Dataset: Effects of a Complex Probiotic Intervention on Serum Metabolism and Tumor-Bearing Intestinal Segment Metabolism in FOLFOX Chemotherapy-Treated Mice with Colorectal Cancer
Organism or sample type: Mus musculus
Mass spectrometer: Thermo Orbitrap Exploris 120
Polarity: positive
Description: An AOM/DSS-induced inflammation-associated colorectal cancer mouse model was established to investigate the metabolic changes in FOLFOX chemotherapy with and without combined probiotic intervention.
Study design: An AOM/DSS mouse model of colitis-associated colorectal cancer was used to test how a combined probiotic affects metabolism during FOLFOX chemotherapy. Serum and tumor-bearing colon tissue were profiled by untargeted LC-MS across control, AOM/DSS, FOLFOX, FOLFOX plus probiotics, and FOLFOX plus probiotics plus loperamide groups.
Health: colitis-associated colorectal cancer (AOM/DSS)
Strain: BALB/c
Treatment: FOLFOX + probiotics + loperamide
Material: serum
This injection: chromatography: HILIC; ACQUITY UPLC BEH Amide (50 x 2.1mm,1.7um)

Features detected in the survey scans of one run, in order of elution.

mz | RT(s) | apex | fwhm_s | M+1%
88.076 | 5 | 1.1e6 | 3 | -
88.076 | 11 | 1.2e6 | 11 | -
163.050 | 12 | 1.1e5 | 2 | -
527.258 | 13 | 1.8e5 | 3 | -
152.071 | 13 | 7.4e4 | 2 | -
335.022 | 14 | 7.7e5 | 5 | -
708.142 | 15 | 2.3e6 | 3 | -
248.070 | 15 | 1.8e6 | 3 | -
110.060 | 15 | 1.5e6 | 3 | -
151.087 | 15 | 1.3e6 | 4 | -
946.785 | 15 | 2.8e6 | 3 | 57
944.770 | 15 | 2.4e6 | 3 | 62
1012.773 | 15 | 1.8e6 | 3 | -
618.477 | 15 | 1.7e6 | 3 | -
918.755 | 15 | 1.7e6 | 3 | -
868.739 | 15 | 1.1e6 | 3 | -
844.740 | 15 | 1.1e6 | 3 | -
970.784 | 15 | 8.1e5 | 3 | -
924.799 | 16 | 2.7e6 | 3 | 41
337.274 | 16 | 2.5e6 | 3 | -
986.758 | 16 | 2.5e6 | 3 | -
367.336 | 16 | 2.3e6 | 3 | 32
846.754 | 16 | 1.9e6 | 3 | 67
1014.787 | 16 | 1.9e6 | 3 | -
604.461 | 16 | 1.9e6 | 3 | -
383.367 | 16 | 1.8e6 | 3 | -
848.770 | 16 | 1.5e6 | 3 | -
647.459 | 16 | 1.2e6 | 3 | -
285.221 | 16 | 4.7e5 | 3 | -
228.196 | 17 | 2.9e6 | 5 | -
126.055 | 17 | 9.7e5 | 3 | -
237.148 | 17 | 7.1e5 | 7 | -
300.290 | 17 | 2.7e6 | 3 | -
326.254 | 17 | 2.0e6 | 3 | -
309.227 | 18 | 3.0e6 | 3 | -
384.295 | 18 | 2.8e6 | 3 | -
370.279 | 18 | 2.2e6 | 3 | -
268.211 | 18 | 7.0e5 | 7 | -
748.580 | 19 | 2.8e6 | 2 | -
747.572 | 19 | 2.6e6 | 2 | -
764.602 | 19 | 2.5e6 | 3 | -
81.619 | 19 | 2.1e6 | 3 | -
849.659 | 19 | 2.1e6 | 3 | -
840.642 | 19 | 1.9e6 | 3 | -
787.678 | 19 | 1.7e6 | 3 | -
87.736 | 19 | 1.4e6 | 3 | -
750.599 | 19 | 1.4e6 | 2 | -
720.554 | 19 | 1.2e6 | 4 | -
81.731 | 19 | 1.0e6 | 3 | -
798.637 | 19 | 9.3e5 | 3 | -
719.578 | 19 | 7.2e5 | 3 | -
90.515 | 19 | 6.9e5 | 3 | -
754.573 | 19 | 3.1e6 | 3 | 40
87.624 | 19 | 2.4e6 | 3 | -
728.558 | 19 | 1.8e6 | 4 | -
822.539 | 19 | 1.8e6 | 5 | -
730.575 | 19 | 1.7e6 | 3 | -
804.593 | 19 | 1.5e6 | 3 | -
842.660 | 19 | 1.5e6 | 3 | 40
826.670 | 19 | 1.4e6 | 3 | -
852.684 | 19 | 1.1e6 | 3 | -
780.590 | 20 | 3.0e6 | 5 | 41
757.624 | 20 | 1.5e6 | 3 | -
583.280 | 20 | 1.5e6 | 5 | -
802.669 | 20 | 1.3e6 | 3 | -
833.649 | 20 | 1.2e6 | 3 | -
89.738 | 20 | 6.0e5 | 3 | -
829.687 | 20 | 5.9e5 | 3 | -
729.592 | 21 | 3.0e6 | 3 | -
799.670 | 21 | 2.7e6 | 3 | -
689.558 | 21 | 2.4e6 | 4 | 42
874.785 | 21 | 1.1e6 | 3 | 53
835.663 | 21 | 1.1e6 | 3 | 40
312.238 | 21 | 1.0e6 | 8 | -
78.287 | 21 | 9.4e5 | 3 | -
900.800 | 21 | 8.3e5 | 3 | -
435.394 | 21 | 7.7e5 | 3 | -
90.410 | 21 | 7.2e5 | 3 | -
727.576 | 21 | 6.8e5 | 3 | -
585.295 | 21 | 5.7e5 | 3 | -
317.193 | 21 | 5.7e5 | 3 | -
279.159 | 21 | 5.1e5 | 13 | -
90.186 | 21 | 5.0e5 | 3 | -
294.243 | 21 | 5.0e5 | 4 | -
703.214 | 21 | 5.0e5 | 4 | 65
776.232 | 21 | 4.7e5 | 4 | -
755.609 | 21 | 3.5e5 | 3 | -
295.211 | 21 | 2.2e6 | 5 | -
725.560 | 21 | 1.8e6 | 3 | 35
741.530 | 21 | 1.0e6 | 3 | -
876.798 | 21 | 5.8e5 | 3 | -
902.813 | 21 | 3.9e5 | 3 | -
477.310 | 21 | 3.2e5 | 3 | -
371.101 | 21 | 2.9e5 | 4 | -
181.026 | 22 | 1.1e6 | 3 | -
99.092 | 22 | 1.0e6 | 9 | -
109.101 | 22 | 6.9e5 | 4 | -
155.107 | 22 | 4.5e5 | 3 | -
199.169 | 22 | 3.2e5 | 3 | -
339.238 | 23 | 8.2e5 | 3 | -
349.201 | 23 | 7.6e5 | 3 | -
86.096 | 23 | 6.7e5 | 13 | -
316.144 | 23 | 5.5e5 | 3 | -
193.143 | 23 | 5.2e5 | 3 | -
158.118 | 23 | 4.7e5 | 5 | -
99.055 | 23 | 3.8e5 | 11 | -
132.102 | 23 | 3.8e5 | 11 | -
554.175 | 23 | 3.5e5 | 3 | -
87.055 | 23 | 2.5e5 | 3 | -
191.081 | 23 | 3.2e6 | 3 | -
245.136 | 23 | 1.9e6 | 5 | -
298.222 | 23 | 1.7e6 | 5 | -
179.128 | 23 | 9.9e5 | 3 | -
114.066 | 23 | 9.7e5 | 7 | -
362.113 | 23 | 8.5e5 | 3 | -
148.039 | 23 | 8.3e5 | 5 | -
144.081 | 23 | 7.4e5 | 3 | -
103.075 | 23 | 6.2e5 | 3 | -
168.069 | 23 | 6.1e5 | 3 | -
187.087 | 23 | 5.6e5 | 5 | -
137.071 | 23 | 5.2e5 | 3 | -
154.065 | 23 | 4.8e5 | 3 | -
614.484 | 23 | 4.4e5 | 9 | -
684.203 | 23 | 4.0e5 | 10 | -
570.457 | 23 | 3.6e5 | 9 | -
496.421 | 23 | 2.3e5 | 6 | -
163.112 | 24 | 3.0e6 | 3 | -
342.248 | 24 | 2.5e6 | 2 | -
284.207 | 24 | 2.4e6 | 2 | -
329.248 | 24 | 2.3e6 | 3 | -
117.102 | 24 | 2.3e6 | 3 | -
172.063 | 24 | 1.6e6 | 3 | -
88.076 | 24 | 1.6e6 | 4 | -
299.200 | 24 | 1.3e6 | 2 | -
388.285 | 24 | 1.3e6 | 4 | -
271.084 | 24 | 9.5e5 | 3 | -
157.076 | 24 | 9.4e5 | 7 | -
114.091 | 24 | 7.8e5 | 11 | -
146.060 | 24 | 7.7e5 | 6 | -
170.072 | 24 | 5.0e5 | 11 | -
526.431 | 24 | 3.7e5 | 9 | -
221.092 | 25 | 3.1e6 | 3 | -
305.247 | 25 | 1.8e6 | 2 | -
231.120 | 25 | 1.8e6 | 3 | -
108.056 | 25 | 1.7e6 | 3 | -
219.076 | 25 | 1.6e6 | 4 | -
293.211 | 25 | 1.3e6 | 3 | -
742.536 | 25 | 1.1e6 | 7 | -
718.538 | 25 | 1.1e6 | 3 | -
172.087 | 25 | 1.1e6 | 5 | -
220.108 | 25 | 9.7e5 | 4 | -
149.071 | 25 | 7.0e5 | 5 | -
122.081 | 25 | 6.5e5 | 12 | -
125.071 | 25 | 4.5e5 | 8 | -
329.140 | 25 | 3.4e5 | 3 | -
482.405 | 25 | 2.3e5 | 7 | -
253.164 | 25 | 2.5e6 | 2 | -
279.232 | 25 | 2.0e6 | 3 | -
351.216 | 25 | 2.0e6 | 3 | -
296.257 | 25 | 1.1e6 | 3 | -
380.280 | 25 | 9.9e5 | 3 | -
156.138 | 25 | 8.0e5 | 4 | -
193.157 | 25 | 7.6e5 | 3 | -
185.071 | 25 | 7.2e5 | 5 | -
333.206 | 25 | 6.9e5 | 5 | -
98.096 | 25 | 6.7e5 | 5 | -
292.227 | 25 | 3.0e5 | 5 | -
100.076 | 26 | 3.1e6 | 3 | -
359.219 | 26 | 2.9e6 | 3 | -
102.128 | 26 | 2.6e6 | 13 | -
375.193 | 26 | 1.4e6 | 3 | -
325.144 | 26 | 1.2e6 | 3 | -
783.644 | 26 | 1.1e6 | 8 | -
382.295 | 26 | 1.1e6 | 3 | -
792.553 | 26 | 7.8e5 | 3 | -
357.204 | 26 | 7.3e5 | 3 | -
233.092 | 26 | 5.3e5 | 9 | -
149.023 | 26 | 4.2e5 | 13 | -
207.076 | 26 | 3.8e5 | 7 | -
729.592 | 27 | 1.8e6 | 8 | -
233.078 | 27 | 1.3e6 | 2 | -
212.149 | 27 | 1.0e6 | 3 | -
758.534 | 27 | 9.2e5 | 5 | -
675.543 | 27 | 7.1e5 | 9 | -
193.122 | 27 | 5.9e5 | 6 | -
330.263 | 27 | 4.6e5 | 4 | -
84.081 | 27 | 3.2e5 | 9 | -
731.607 | 27 | 3.2e6 | 8 | 41
689.559 | 27 | 2.7e6 | 7 | 39
240.180 | 27 | 2.5e6 | 3 | -
809.650 | 27 | 2.4e6 | 7 | -
799.670 | 27 | 2.1e6 | 7 | -
78.175 | 27 | 2.0e6 | 7 | -
89.060 | 27 | 1.3e6 | 4 | -
133.086 | 27 | 6.5e5 | 5 | -
168.123 | 27 | 6.2e5 | 3 | -
835.663 | 27 | 6.0e5 | 5 | 55
394.258 | 27 | 4.5e5 | 3 | -
726.558 | 27 | 3.9e5 | 3 | -
140.118 | 27 | 3.6e5 | 5 | -
